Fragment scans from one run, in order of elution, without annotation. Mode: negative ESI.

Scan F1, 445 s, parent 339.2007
339.2001 100.0%
339.0008 8.4%

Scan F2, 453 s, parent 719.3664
719.3700 100.0%
445.0676 45.3%

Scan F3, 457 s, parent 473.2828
473.2821 100.0%

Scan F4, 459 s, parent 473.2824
473.2819 100.0%
473.2551 12.5%

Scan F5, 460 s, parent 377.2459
377.2462 100.0%
294.9005 10.8%

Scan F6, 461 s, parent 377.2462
377.2469 100.0%
220.1413 8.3%

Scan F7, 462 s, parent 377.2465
377.2466 100.0%

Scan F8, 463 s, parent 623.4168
443.3541 100.0%
179.0569 36.4%
444.3577 31.0%
119.0365 15.7%

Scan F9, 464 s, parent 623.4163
443.3543 100.0%
119.0341 28.8%
179.0557 27.3%
444.3590 19.1%

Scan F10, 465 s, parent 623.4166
443.3537 100.0%
179.0544 27.1%
119.0356 23.0%
444.3571 21.4%
161.0460 17.6%
101.0260 12.5%

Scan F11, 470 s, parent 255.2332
255.2334 100.0%
234.9944 19.9%

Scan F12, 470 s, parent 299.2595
299.2032 100.0%

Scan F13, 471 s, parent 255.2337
255.2335 100.0%

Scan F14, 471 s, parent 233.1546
233.1541 100.0%

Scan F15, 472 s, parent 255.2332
255.2335 100.0%

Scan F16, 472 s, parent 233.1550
233.1551 100.0%

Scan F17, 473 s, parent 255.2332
255.2329 100.0%

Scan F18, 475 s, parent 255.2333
255.2337 100.0%

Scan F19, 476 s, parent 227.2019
227.2017 100.0%
165.0906 27.0%

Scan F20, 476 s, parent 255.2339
255.2322 100.0%

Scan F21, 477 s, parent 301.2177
301.2160 100.0%

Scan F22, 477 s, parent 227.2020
227.2023 100.0%
188.9389 14.0%

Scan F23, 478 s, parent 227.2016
227.2027 100.0%

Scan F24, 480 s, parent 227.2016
227.2020 100.0%

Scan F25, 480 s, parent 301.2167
301.2156 100.0%

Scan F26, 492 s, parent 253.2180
253.2154 100.0%

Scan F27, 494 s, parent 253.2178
253.2184 100.0%

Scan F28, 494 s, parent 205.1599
205.1600 100.0%

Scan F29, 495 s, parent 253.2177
253.2181 100.0%

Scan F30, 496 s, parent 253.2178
253.2163 100.0%

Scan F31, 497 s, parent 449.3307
449.3308 100.0%
365.2543 7.2%

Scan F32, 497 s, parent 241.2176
241.2173 100.0%

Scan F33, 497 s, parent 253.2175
253.2182 100.0%
207.1746 5.7%

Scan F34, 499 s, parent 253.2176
253.2178 100.0%
235.2052 10.2%

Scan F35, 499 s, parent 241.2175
241.2175 100.0%

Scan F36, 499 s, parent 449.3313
449.3312 100.0%
363.1853 6.5%

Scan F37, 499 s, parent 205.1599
205.1601 100.0%
189.1272 3.4%

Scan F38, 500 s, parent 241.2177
241.2178 100.0%

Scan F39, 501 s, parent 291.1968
291.1993 100.0%

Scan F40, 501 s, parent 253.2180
253.2178 100.0%
235.2065 10.1%

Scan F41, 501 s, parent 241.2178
241.2193 100.0%

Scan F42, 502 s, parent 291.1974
291.1967 100.0%

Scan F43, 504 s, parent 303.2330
303.2326 100.0%
289.1659 34.6%

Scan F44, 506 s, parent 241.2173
241.2174 100.0%

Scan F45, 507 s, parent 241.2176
241.2168 100.0%

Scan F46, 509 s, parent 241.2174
241.2180 100.0%

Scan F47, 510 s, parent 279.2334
279.2334 100.0%

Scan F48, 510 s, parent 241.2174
241.2176 100.0%

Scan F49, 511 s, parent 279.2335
279.2344 100.0%

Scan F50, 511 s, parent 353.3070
353.3057 100.0%
335.2894 8.9%

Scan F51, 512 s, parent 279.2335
279.2326 100.0%

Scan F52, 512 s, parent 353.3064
353.3033 100.0%
211.1714 26.1%
335.2940 13.4%

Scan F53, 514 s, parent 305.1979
219.0880 100.0%
305.1949 70.3%
289.1682 68.7%
290.1654 25.1%

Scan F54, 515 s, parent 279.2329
279.2324 100.0%

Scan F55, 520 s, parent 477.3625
477.3640 100.0%
389.4273 9.6%

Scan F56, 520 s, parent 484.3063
312.2907 100.0%
309.1736 35.0%
313.2978 30.4%
171.0076 24.6%
312.2063 16.7%

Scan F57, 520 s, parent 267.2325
267.2342 100.0%

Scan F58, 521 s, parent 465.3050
465.3054 100.0%
407.2662 93.3%
389.2538 61.9%
144.0235 7.2%

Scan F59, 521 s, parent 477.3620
477.3589 100.0%
387.3225 12.0%

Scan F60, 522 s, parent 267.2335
267.2338 100.0%
267.2547 19.8%

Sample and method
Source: Asparagopsis taxiformis
Instrument: Bruker timsTOF
Sampling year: 2023
Material: gametophyte thalli
Time: Summer
Sample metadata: fractiontype: I'
Study: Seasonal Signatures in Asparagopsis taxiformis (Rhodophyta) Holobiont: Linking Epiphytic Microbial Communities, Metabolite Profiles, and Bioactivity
